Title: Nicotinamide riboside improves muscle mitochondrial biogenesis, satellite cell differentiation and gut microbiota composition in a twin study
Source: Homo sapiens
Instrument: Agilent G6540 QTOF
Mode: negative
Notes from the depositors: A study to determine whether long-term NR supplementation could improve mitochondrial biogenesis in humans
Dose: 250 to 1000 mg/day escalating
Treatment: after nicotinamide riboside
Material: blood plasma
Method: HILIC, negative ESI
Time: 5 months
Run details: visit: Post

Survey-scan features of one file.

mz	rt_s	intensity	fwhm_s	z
322.991	219	1.1e3	17	-
730.999	219	1.1e3	17	-
388.998	219	1.0e3	13	-
570.993	219	9.5e2	4	-
707.005	219	9.2e2	12	-
488.997	219	9.2e2	3	-
727.008	219	8.9e2	7	-
506.993	220	1.1e3	29	-
430.994	220	1.0e3	21	-
316.991	220	9.6e2	15	-
535.002	220	8.8e2	8	-
691.002	220	8.7e2	15	-
119.036	220	8.3e2	22	-
564.995	220	1.3e3	23	-
250.992	220	1.1e3	8	-
622.991	220	1.0e3	5	-
394.988	220	1.0e3	7	-
493.004	220	9.7e2	7	-
692.996	220	9.5e2	22	-
613.004	220	9.5e2	32	-
755.002	220	9.3e2	45	-
689.001	220	8.6e2	45	-
430.992	220	8.4e2	4	-
308.997	221	1.2e3	15	-
244.989	221	1.2e3	5	-
779.008	221	1.1e3	23	-
753.000	221	8.4e2	23	-
362.994	221	8.2e2	7	-
396.990	222	1.1e3	8	-
406.997	222	1.0e3	17	-
296.997	222	1.0e3	18	-
665.006	222	1.0e3	6	-
619.000	222	9.1e2	7	-
408.991	222	1.1e3	10	-
616.995	222	9.8e2	18	-
422.997	222	9.8e2	5	-
641.003	222	8.6e2	15	-
454.992	223	1.0e3	4	-
626.997	223	9.8e2	10	-
516.994	223	9.7e2	8	-
632.999	223	9.5e2	12	-
360.990	223	9.4e2	8	-
312.990	223	8.7e2	9	-
284.993	223	8.4e2	4	-
582.999	224	1.2e3	24	-
186.104	224	1.1e3	39	-
258.999	224	1.1e3	10	-
392.995	224	1.0e3	4	-
530.992	224	1.0e3	10	-
278.990	224	9.0e2	12	-
336.989	224	1.2e3	28	-
625.004	224	1.1e3	4	-
542.995	224	9.2e2	19	-
551.002	224	8.9e2	11	-
320.992	224	8.7e2	9	-
623.001	224	8.4e2	4	-
597.004	225	1.1e3	5	-
725.006	225	1.1e3	24	-
563.001	225	1.0e3	24	-
663.002	225	9.2e2	24	-
474.991	225	8.5e2	17	-
432.997	225	1.2e3	62	-
502.997	225	1.1e3	32	-
426.987	225	1.1e3	7	-
342.990	225	9.8e2	15	-
352.988	225	9.6e2	10	-
701.011	225	9.1e2	13	-
378.996	225	8.9e2	4	-
793.007	225	8.6e2	28	-
488.994	225	8.4e2	7	-
508.994	226	1.2e3	56	-
434.991	226	1.1e3	13	-
421.000	226	1.1e3	6	-
771.006	226	9.8e2	20	-
657.003	226	8.4e2	16	-
514.997	227	1.1e3	16	-
702.998	227	8.9e2	28	-
460.994	227	8.1e2	12	-
252.991	227	8.1e2	17	-
392.990	227	8.1e2	5	-
344.986	227	1.2e3	21	-
511.000	227	1.1e3	4	-
362.991	227	9.9e2	10	-
544.994	227	9.4e2	31	-
887.006	227	9.0e2	22	-
464.999	228	1.1e3	7	-
487.004	228	1.0e3	12	-
608.987	228	9.6e2	6	-
695.002	228	9.5e2	19	-
664.995	228	8.2e2	19	-
448.997	228	1.1e3	31	-
519.003	228	1.0e3	10	-
492.996	228	1.0e3	23	-
629.000	228	9.5e2	13	-
553.000	228	9.4e2	7	-
705.003	228	9.4e2	29	-
274.996	229	1.0e3	26	-
446.999	229	9.6e2	5	-
697.005	229	9.0e2	6	-
711.005	229	8.5e2	6	-
442.993	230	1.1e3	40	-
600.998	230	1.1e3	34	-
418.995	230	1.1e3	15	-
256.988	230	1.0e3	10	-
526.990	230	9.8e2	9	-
436.999	230	9.0e2	4	-
456.999	230	9.0e2	9	-
651.003	230	8.8e2	17	-
346.996	230	8.1e2	7	-
536.997	230	1.1e3	10	-
228.991	230	1.1e3	39	-
352.993	230	1.0e3	46	-
334.995	230	1.0e3	7	-
338.993	230	1.0e3	21	-
402.996	230	9.6e2	10	-
494.991	230	9.4e2	13	-
412.998	230	9.2e2	19	-
570.994	230	8.4e2	6	-
627.008	230	8.0e2	4	-
422.995	231	1.2e3	13	-
354.994	231	1.2e3	12	-
500.999	231	1.2e3	4	-
314.995	231	1.1e3	6	-
130.993	231	9.8e2	67	-
386.987	231	9.5e2	4	-
286.984	231	8.6e2	13	-
576.996	231	8.6e2	8	-
470.995	231	1.3e3	39	-
420.994	231	1.1e3	13	-
582.993	231	1.0e3	7	-
380.994	231	8.5e2	7	-
787.006	231	8.4e2	19	-
602.995	232	1.3e3	5	-
410.995	232	1.1e3	32	-
282.999	232	9.4e2	10	-
262.994	232	8.9e2	19	-
600.993	232	8.9e2	10	-
240.991	232	8.2e2	6	-
488.995	233	1.2e3	15	-
482.997	233	1.1e3	42	-
370.994	233	1.1e3	19	-
341.000	233	1.1e3	23	-
456.991	233	1.0e3	3	-
615.000	233	9.8e2	43	-
790.994	233	9.7e2	14	-
236.981	233	8.8e2	12	-
1033.991	233	8.4e2	53	-
284.997	233	8.2e2	12	-
520.995	233	1.1e3	12	-
486.993	233	9.9e2	5	-
666.999	233	9.9e2	28	-
505.006	233	9.6e2	5	-
550.986	233	8.8e2	4	-
316.984	233	8.3e2	4	-
298.996	233	8.2e2	20	-
346.992	234	1.1e3	8	-
650.993	234	1.0e3	7	-
306.993	234	8.6e2	4	-
472.997	235	1.2e3	23	-
354.991	235	1.1e3	7	-
558.992	235	8.8e2	8	-
789.002	235	8.6e2	12	-
468.999	235	9.8e2	6	-
256.985	235	8.4e2	4	-
672.995	235	8.3e2	10	-
170.944	235	8.3e2	17	-
458.995	236	1.2e3	15	-
230.989	236	1.2e3	26	-
417.000	236	9.3e2	4	-
412.992	236	9.2e2	13	-
258.999	236	8.1e2	10	-
540.997	236	1.0e3	6	-
346.997	238	1.2e3	10	-
306.997	238	1.2e3	28	-
388.996	238	9.8e2	12	-
250.993	238	9.4e2	17	-
638.989	238	9.4e2	9	-
534.993	238	9.3e2	10	-
827.007	238	9.0e2	29	-
302.990	238	9.0e2	17	-
677.003	238	8.7e2	15	-
522.991	238	1.2e3	5	-
684.997	238	9.9e2	9	-
478.992	238	9.5e2	5	-
396.992	238	9.4e2	9	-
722.995	238	8.8e2	12	-
686.995	238	8.6e2	4	-
956.998	238	8.2e2	6	-
424.996	239	8.8e2	13	-
783.006	239	8.4e2	16	-
374.991	239	1.3e3	38	-
368.991	239	1.2e3	29	-
456.996	239	1.1e3	24	-
380.990	239	8.4e2	7	-
554.996	240	1.2e3	32	-
465.000	240	1.1e3	13	-
613.003	240	1.0e3	30	-
512.996	240	1.0e3	17	-
711.002	240	9.4e2	26	-
739.002	240	9.3e2	40	-
426.995	240	8.9e2	9	-
510.994	240	8.7e2	6	-
719.004	240	8.7e2	50	-
476.994	240	8.7e2	20	-
290.993	240	8.4e2	4	-
288.995	240	8.2e2	12	-
895.000	240	8.1e2	4	-
192.991	240	8.1e2	15	-
473.001	241	1.1e3	7	-
394.990	241	1.1e3	24	-
286.991	241	1.0e3	11	-
593.000	241	9.9e2	43	-
717.001	241	9.3e2	43	-
460.998	241	9.3e2	8	-
312.993	241	9.1e2	17	-
825.004	241	8.4e2	9	-
671.000	241	8.1e2	29	-
659.001	241	1.0e3	11	-
474.999	241	9.4e2	7	-
799.008	241	8.5e2	29	-
675.001	242	1.1e3	43	-
579.001	242	8.7e2	10	-
637.010	242	8.3e2	4	-
780.998	242	8.1e2	9	-
609.001	242	1.1e3	24	-
399.002	242	1.1e3	17	-
795.003	242	1.1e3	12	-
494.998	242	1.0e3	6	-
118.993	242	9.8e2	28	-
622.996	242	9.6e2	18	-
539.002	242	9.5e2	14	-
753.008	242	9.4e2	2	-
360.996	242	9.1e2	23	-
304.994	242	8.8e2	21	-
170.944	242	8.2e2	15	-
418.992	243	1.2e3	10	-
384.993	243	1.1e3	15	-
563.003	243	9.6e2	7	-
561.000	243	9.3e2	4	-
594.998	243	9.2e2	17	-
280.990	243	8.8e2	7	-
366.993	243	8.5e2	8	-
707.003	243	8.4e2	7	-
773.006	243	8.1e2	20	-
632.999	244	1.2e3	22	-
514.998	244	1.2e3	36	-
680.997	244	9.8e2	18	-
629.001	244	9.7e2	6	-
744.998	244	9.1e2	4	-
606.996	244	9.0e2	29	-
673.003	244	8.7e2	20	-
821.011	244	8.3e2	32	-
604.997	244	1.1e3	16	-
502.996	244	1.1e3	18	-
370.996	244	1.0e3	23	-
410.995	244	1.0e3	5	-
551.000	244	9.7e2	18	-
621.000	244	9.6e2	46	-
709.002	244	8.6e2	35	-
558.999	244	8.3e2	10	-
693.004	245	1.0e3	32	-
639.000	245	9.5e2	31	-
829.007	245	9.0e2	43	-
330.990	245	8.3e2	4	-
354.991	245	8.2e2	4	-
212.995	245	8.1e2	4	-
580.996	246	9.9e2	9	-
404.997	246	9.8e2	21	-
348.994	246	9.7e2	13	-
316.991	246	9.5e2	20	-
469.000	246	9.3e2	9	-
462.997	246	9.2e2	17	-
506.998	246	8.9e2	32	-
847.004	246	8.4e2	31	-
496.991	247	1.0e3	8	-
256.987	247	1.0e3	17	-
414.996	247	9.6e2	20	-
691.005	247	9.2e2	12	-
685.001	247	8.6e2	6	-
526.995	247	1.2e3	6	-
687.002	247	1.0e3	33	-
777.006	247	1.0e3	20	-
478.999	247	1.0e3	12	-
602.999	247	9.9e2	12	-
412.997	247	9.9e2	8	-
571.001	247	9.4e2	38	-
779.000	247	9.3e2	43	-
743.002	247	9.3e2	39	-
352.989	247	9.2e2	7	-
510.995	247	9.2e2	10	-
695.000	247	9.2e2	9	-
715.008	247	9.0e2	11	-
731.003	247	8.8e2	10	-
775.013	247	8.8e2	13	-
645.004	247	8.4e2	4	-
590.995	248	1.2e3	29	-
394.993	248	1.2e3	6	-
521.000	248	1.1e3	4	-
549.000	248	1.1e3	49	-
259.000	248	1.0e3	5	-
256.992	248	1.0e3	7	-
801.008	248	9.6e2	22	-
749.000	248	9.3e2	57	-
769.005	248	9.1e2	48	-
737.002	248	8.6e2	57	-
633.008	248	8.3e2	5	-
849.000	248	8.1e2	7	-
697.000	249	1.2e3	27	-
494.993	249	1.2e3	21	-
226.995	249	1.2e3	37	-
402.995	249	1.1e3	32	-
292.987	249	1.0e3	12	-
130.087	249	9.5e2	4	-
610.998	249	9.3e2	9	-
426.993	249	9.2e2	10	-
791.005	249	8.5e2	43	-
901.009	249	8.2e2	27	-
440.995	249	1.2e3	2	-
679.003	249	1.2e3	47	-
500.994	249	1.2e3	27	-
466.998	249	1.1e3	31	-
356.999	249	1.1e3	4	-
631.001	249	1.1e3	36	-
416.998	249	1.1e3	24	-
728.999	249	1.1e3	17	-
644.996	249	1.0e3	17	-
513.004	249	9.9e2	7	-
635.001	249	9.9e2	18	-
649.000	249	9.8e2	31	-
576.999	249	9.5e2	17	-
360.995	249	9.4e2	20	-
228.991	249	9.2e2	26	-
464.995	249	9.1e2	22	-
493.004	249	9.1e2	5	-
667.002	249	8.8e2	10	-
354.996	249	8.6e2	6	-
869.002	249	8.2e2	25	-
917.015	249	8.1e2	25	-
813.004	249	8.0e2	29	-
652.993	249	8.0e2	6	-
336.993	250	1.3e3	7	-
450.995	250	1.2e3	32	-
643.002	250	1.1e3	33	-
285.000	250	1.1e3	6	-
418.996	250	1.1e3	28	-
663.008	250	1.1e3	8	-
438.997	250	1.1e3	17	-
691.000	250	9.7e2	37	-
428.995	250	9.2e2	21	-
240.992	250	9.2e2	11	-
558.994	250	9.1e2	12	-
785.003	250	9.0e2	22	-
733.001	250	8.9e2	28	-
781.006	250	8.8e2	27	-
651.006	250	8.4e2	5	-
479.003	250	1.2e3	3	-
533.001	250	1.2e3	29	-
569.001	250	1.1e3	29	-
386.992	250	1.1e3	29	-
542.999	250	1.1e3	15	-
424.990	250	1.0e3	17	-
597.001	250	1.0e3	24	-
410.992	250	9.8e2	14	-
254.991	250	9.4e2	2	-
699.001	250	9.1e2	61	-
388.997	250	8.2e2	5	-
382.997	251	1.2e3	34	-
528.999	251	1.1e3	53	-
572.999	251	1.1e3	56	-
721.003	251	1.0e3	10	-
664.998	251	9.9e2	9	-
655.001	251	9.5e2	21	-
366.999	251	9.4e2	10	-
346.995	251	9.1e2	9	-
807.005	251	9.1e2	47	-
763.004	251	8.9e2	45	-
823.004	251	8.8e2	26	-
348.994	251	8.8e2	7	-
707.011	251	8.2e2	8	-
897.006	251	8.2e2	36	-
608.997	251	8.1e2	7	-
454.997	252	1.3e3	25	-
356.993	252	1.2e3	21	-
396.996	252	1.2e3	29	-
540.994	252	1.2e3	34	-
552.996	252	1.2e3	24	-
486.998	252	1.2e3	34	-
426.988	252	1.1e3	7	-
420.995	252	1.1e3	21	-
524.998	252	1.0e3	42	-
641.001	252	1.0e3	28	-
754.999	252	9.6e2	21	-
661.002	252	9.3e2	29	-
787.001	252	9.3e2	10	-
252.990	252	9.2e2	10	-
669.008	252	9.1e2	10	-
657.008	252	9.0e2	6	-
845.004	252	8.2e2	25	-
554.995	252	1.1e3	10	-
180.989	252	1.1e3	37	-
